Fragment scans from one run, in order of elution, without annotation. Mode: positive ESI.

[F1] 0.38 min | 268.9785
# m/z	Abundance
268.9778	100
218.4842	6
59.3275	3
266.9985	2
83.4304	2
105.3235	2
53.8567	2
56.7300	2
155.2408	2
83.4361	2
109.0886	2
77.2339	2
71.7584	2
104.5241	2

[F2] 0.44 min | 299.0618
# m/z	Abundance
299.0618	100
283.0291	16
285.0278	9
91.0576	8
227.2512	6

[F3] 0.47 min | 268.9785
# m/z	Abundance
268.9781	100
254.9616	3
224.2293	3
266.9978	2
253.9566	2

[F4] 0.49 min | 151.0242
# m/z	Abundance
151.0244	100
95.0858	63
109.0651	48
105.0703	43
81.0705	39
117.9660	37
123.0804	36
109.1014	27
67.0549	26
116.9662	22
73.0474	21
121.0586	19

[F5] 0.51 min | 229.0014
# m/z	Abundance
229.0007	100
190.9842	9

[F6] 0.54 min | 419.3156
# m/z	Abundance
149.0236	100
71.0861	93
57.0706	51
85.1020	43
224.2371	7
171.9612	7
290.8190	7

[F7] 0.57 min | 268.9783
# m/z	Abundance
268.9778	100
266.9997	2
254.9625	2
162.0815	2
107.9030	1

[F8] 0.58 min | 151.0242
# m/z	Abundance
151.0242	100
95.0857	40
81.0703	35
105.0702	27
123.0808	25
109.0647	24
117.9662	24
67.0548	22
109.1015	22
128.0197	22
107.0853	19
133.1019	18
121.9269	17

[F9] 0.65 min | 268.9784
# m/z	Abundance
268.9781	100
266.9979	3
254.9606	2
188.2311	2
131.0990	1
85.9679	1
89.1143	1
56.0082	1

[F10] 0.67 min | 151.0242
# m/z	Abundance
151.0245	100
95.0860	43
67.0550	41
116.9666	36
109.0653	31
105.0706	25
123.0808	25
125.8989	24
117.9659	23
128.0192	23
108.0403	21
95.0500	20
85.8831	19

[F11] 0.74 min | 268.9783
# m/z	Abundance
268.9778	100
220.1922	3
220.2127	3
266.9987	2
94.0110	2
65.0920	2
125.0316	2

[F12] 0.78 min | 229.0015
# m/z	Abundance
229.0014	100
221.2554	13
200.9184	13
210.9911	6

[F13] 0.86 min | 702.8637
# m/z	Abundance
226.9513	100
90.9771	60
158.9640	53
362.9265	6
294.9387	2

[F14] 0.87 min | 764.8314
# m/z	Abundance
288.9207	100
90.9771	67
106.9509	44
220.9340	40
242.9257	32
226.9514	23
174.9381	19
158.9644	15
272.9445	11
303.3289	10
356.9075	10
221.0663	6
122.9251	4
223.8997	4
146.9954	4
74.9219	4
424.8972	4

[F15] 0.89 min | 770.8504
# m/z	Abundance
226.9513	100
90.9771	63
158.9640	56
362.9259	11
294.9386	3
430.9142	2

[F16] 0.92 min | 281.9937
# m/z	Abundance
214.0062	100
267.9995	5
194.9993	3
102.0552	3

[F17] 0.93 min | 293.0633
# m/z	Abundance
232.9953	100
61.0112	97
172.9913	43
221.9662	35

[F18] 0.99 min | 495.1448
# m/z	Abundance
495.1450	100
438.1227	39
218.0650	34
262.0911	23
188.0541	14
244.0809	9
304.1039	4
55.0150	4
356.0943	4
334.3517	3
230.9362	3
126.0553	3
150.8621	3
326.3060	3
79.9347	3
111.9996	3
63.0718	2

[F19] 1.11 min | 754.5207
# m/z	Abundance
74.0971	100
210.1814	27
304.3508	6
210.2005	5

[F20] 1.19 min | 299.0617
# m/z	Abundance
299.0615	100
283.0295	16
136.0616	14
84.0450	11
285.0279	9
281.0505	7
268.9976	6
130.0491	5
136.8768	4
65.9859	3

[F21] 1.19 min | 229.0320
# m/z	Abundance
229.0317	100
211.0213	15
183.0263	6
139.0369	2
223.1733	1

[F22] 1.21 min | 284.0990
# m/z	Abundance
152.0567	100
269.9780	51
113.9640	10
218.0208	8
216.9791	7
267.9993	6
268.9785	6
144.9947	5
131.9742	5
90.9482	5
198.9691	4
72.9378	4
126.9840	3
172.9908	2

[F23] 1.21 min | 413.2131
# m/z	Abundance
74.0970	100
222.3568	11
57.0707	11
198.0410	10
113.7683	7
251.5575	6
386.5333	6
222.3046	6
111.5213	6
100.7918	6
212.4491	6
75.6263	5

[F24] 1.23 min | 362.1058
# m/z	Abundance
330.0796	100
136.0620	50
362.1046	31
116.0710	8
224.2506	7

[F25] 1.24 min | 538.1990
# m/z	Abundance
419.1042	100
220.8380	15
401.0952	14
231.0434	11
289.8293	6
73.9396	6
94.0920	5

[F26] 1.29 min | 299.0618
# m/z	Abundance
299.0617	100
283.0294	21
217.2569	15
285.0281	10
281.0525	9
187.1091	4
116.9684	4
50.9263	4
115.0837	4

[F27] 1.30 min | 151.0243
# m/z	Abundance
91.0579	100
73.0474	58
61.0112	10
151.0241	9
136.0376	4
95.0861	4
109.1019	3
120.9407	3
109.0656	3
75.0264	3
90.9478	3
138.9512	2
98.9843	2
105.0709	2

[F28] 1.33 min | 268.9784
# m/z	Abundance
268.9779	100
196.9922	5
136.0618	4
116.9663	3
224.2569	3
137.0656	3
152.0324	2
238.7445	2

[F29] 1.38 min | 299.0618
# m/z	Abundance
299.0617	100
285.0272	11
283.0296	10
281.0510	6
210.8754	5
247.9152	5
253.1940	4

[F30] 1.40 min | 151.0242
# m/z	Abundance
91.0579	100
73.0474	72
151.0242	15
61.0114	13
95.0861	5
75.0266	5
93.0369	4
117.9659	4
136.0380	4
133.1046	3
100.0247	3
61.0142	3
105.0701	3
99.9448	3
95.0924	2

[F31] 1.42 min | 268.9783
# m/z	Abundance
268.9780	100
266.9973	4
116.9664	3
69.9958	2
51.9015	2

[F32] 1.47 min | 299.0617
# m/z	Abundance
299.0615	100
285.0276	20
220.0785	16
283.0302	15
281.0501	9
160.8659	7
62.9256	6
114.9339	5
84.0745	5

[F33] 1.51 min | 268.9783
# m/z	Abundance
268.9781	100
217.0971	11
217.0714	5
254.9635	3
122.9718	2
134.1605	2

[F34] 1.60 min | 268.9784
# m/z	Abundance
268.9781	100
86.0325	3
196.9939	2
179.8759	2
96.8930	2
83.1089	2
66.0555	2

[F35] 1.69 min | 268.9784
# m/z	Abundance
268.9778	100
253.9554	3
266.9981	3
224.2524	3
106.9248	3
57.8941	2
137.1411	2
222.1145	2

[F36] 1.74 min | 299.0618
# m/z	Abundance
299.0614	100
283.0306	18
285.0276	9
97.8739	5
191.1107	4
73.0475	4
199.9971	4

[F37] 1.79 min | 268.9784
# m/z	Abundance
268.9778	100
266.9989	3
224.2509	3
72.0950	2

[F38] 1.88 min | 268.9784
# m/z	Abundance
268.9779	100
129.1261	3
129.9500	2
77.9291	2

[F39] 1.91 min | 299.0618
# m/z	Abundance
299.0619	100
283.0294	21
285.0274	17
136.0619	17
137.0656	10
164.0112	7
179.0161	6
260.3228	6
190.0173	5

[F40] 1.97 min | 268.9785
# m/z	Abundance
268.9778	100
220.2145	6
232.2864	3
54.6081	3
215.7380	2

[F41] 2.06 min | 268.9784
# m/z	Abundance
268.9781	100
220.2221	5
220.1999	4
124.0754	2
243.9064	2

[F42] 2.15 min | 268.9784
# m/z	Abundance
268.9779	100
220.2192	5
220.1952	5
267.0008	4
75.9809	2

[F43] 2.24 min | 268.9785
# m/z	Abundance
268.9780	100
222.8228	4
266.9987	3
87.0504	2

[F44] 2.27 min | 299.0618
# m/z	Abundance
299.0618	100
285.0281	20
283.0300	17
223.1382	5
235.2732	5

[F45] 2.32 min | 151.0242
# m/z	Abundance
151.0240	100
91.0576	54
109.0648	30
73.0476	29
81.0707	21
123.0797	20
117.9657	20
95.0862	18
128.0189	17
140.9838	17
68.9705	16

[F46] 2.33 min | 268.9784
# m/z	Abundance
268.9779	100
224.2494	3
224.2270	3
118.9156	2
53.0279	2
81.8721	2
206.0111	2
91.0845	2

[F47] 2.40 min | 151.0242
# m/z	Abundance
151.0240	100
91.0576	75
73.0474	70
109.0650	37
93.0546	34
81.0701	31
128.0195	28
123.0810	27
95.0858	27
75.0269	25
79.0548	24
117.9666	23
105.0702	22
67.0546	21
109.1017	21
75.0445	21
68.0777	20
86.0759	19

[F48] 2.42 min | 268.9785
# m/z	Abundance
268.9781	100
224.2491	3
143.0965	2
54.0682	2

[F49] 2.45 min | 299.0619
# m/z	Abundance
299.0618	100
283.0301	22
217.9884	20
217.9630	12
285.0280	9
91.0577	6
73.0475	6
266.9989	6

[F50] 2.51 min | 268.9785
# m/z	Abundance
268.9782	100
220.2200	4
206.2621	2
179.8212	2

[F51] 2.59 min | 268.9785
# m/z	Abundance
268.9782	100
220.2089	6
266.9992	3
100.1349	2

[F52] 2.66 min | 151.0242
# m/z	Abundance
151.0239	100
91.0576	49
117.9660	42
95.0856	32
73.0472	31
105.0698	24
123.0811	22
81.0706	20
128.0191	19
103.8881	19
116.9660	18
70.0653	15

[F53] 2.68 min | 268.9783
# m/z	Abundance
268.9778	100
220.2232	4
266.9984	3
253.4216	2

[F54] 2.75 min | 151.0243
# m/z	Abundance
151.0243	100
91.0576	35
73.0473	27
95.0861	26
117.9667	19
85.9542	14

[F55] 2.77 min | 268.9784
# m/z	Abundance
268.9779	100
220.2086	6
266.9998	3
137.0264	2
77.9789	2

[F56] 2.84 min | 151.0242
# m/z	Abundance
151.0246	100
91.0578	48
73.0479	40
105.0700	23
103.8735	20
117.9665	20
72.9836	16

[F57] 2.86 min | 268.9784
# m/z	Abundance
268.9779	100
220.2005	5
220.2228	3
256.8051	2

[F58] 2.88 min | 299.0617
# m/z	Abundance
299.0619	100
283.0288	20
281.0518	11
285.0283	10
100.9237	5
198.2025	4

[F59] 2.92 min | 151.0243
# m/z	Abundance
151.0237	100
95.0855	32
109.0645	27
105.0706	22
128.0193	19
117.9661	19
73.0478	16
75.0443	15
83.9762	14
113.1193	14
75.9528	13

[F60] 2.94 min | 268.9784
# m/z	Abundance
268.9781	100
224.1668	3
266.9993	2
104.8459	2
210.0629	2
239.8379	2

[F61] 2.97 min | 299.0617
# m/z	Abundance
299.0618	100
283.0285	17
285.0290	9
281.0537	6
91.0578	5
296.3717	4
61.0355	4
234.9053	4
239.0180	4
145.8475	4
142.0439	3
50.9176	3

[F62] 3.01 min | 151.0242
# m/z	Abundance
151.0243	100
91.0578	49
109.0654	28
81.0703	26
146.0298	24
105.0697	24
123.0805	23

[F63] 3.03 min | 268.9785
# m/z	Abundance
268.9778	100
266.9973	4
224.2533	3
70.1845	3
142.8009	3
135.4439	3
65.1097	2

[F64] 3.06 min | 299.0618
# m/z	Abundance
299.0614	100
283.0307	16
285.0287	16
266.9973	7
225.0162	6
281.0529	6

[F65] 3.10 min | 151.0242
# m/z	Abundance
151.0243	100
91.0578	45
95.0859	31
116.9663	29
73.0474	27
67.0549	23
81.0706	22
109.0650	22
75.0265	20

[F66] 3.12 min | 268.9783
# m/z	Abundance
268.9777	100
218.2742	6
218.2988	6
75.4384	3
55.8323	2

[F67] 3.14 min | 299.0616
# m/z	Abundance
299.0614	100
283.0311	23
285.0282	11
222.8198	9
91.0585	7
73.0476	6
151.0193	5
68.8904	5
197.2287	5

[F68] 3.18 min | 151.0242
# m/z	Abundance
151.0242	100
91.0577	41
95.0859	40
109.0653	37
117.9658	31
123.0802	28
73.0474	24
89.8974	23
70.0194	21

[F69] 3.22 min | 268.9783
# m/z	Abundance
268.9777	100
218.3006	12
108.0006	3
253.4364	3
77.2263	2
86.2306	2
102.3322	2
135.2987	2
51.4437	2
72.4213	2
64.4297	2

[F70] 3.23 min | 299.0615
# m/z	Abundance
299.0611	100
283.0299	12
285.0295	11
142.0840	7

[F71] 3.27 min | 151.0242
# m/z	Abundance
151.0244	100
105.0703	33
91.0582	27
95.0859	22
73.0475	22
123.0808	21
67.0545	20
128.0198	19
81.0705	18
131.8512	18

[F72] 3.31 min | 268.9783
# m/z	Abundance
268.9777	100
220.2044	5
220.2273	4
172.8731	3
74.0960	3
206.9149	3
215.8673	3
64.0213	3

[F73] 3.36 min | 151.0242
# m/z	Abundance
151.0237	100
117.9669	29
123.0811	25
95.0860	25
91.0582	20
109.0655	20
81.0705	20
73.0476	18
140.9805	16
79.0550	15

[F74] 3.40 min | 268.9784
# m/z	Abundance
268.9779	100
220.2207	6
220.2002	4
266.9987	4
161.9382	3
79.0165	3
75.0905	3
96.8629	3

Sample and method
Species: Nodularia sphaerocarpa PCC 7804
Mass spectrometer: Q Exactive HF
This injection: material: cell pellet; extract: methanol-water (4:1); method: C18 reverse phase, positive ESI, Q Exactive HF
Dataset: Native metabolomics cyanobacteria protease screen
Tags: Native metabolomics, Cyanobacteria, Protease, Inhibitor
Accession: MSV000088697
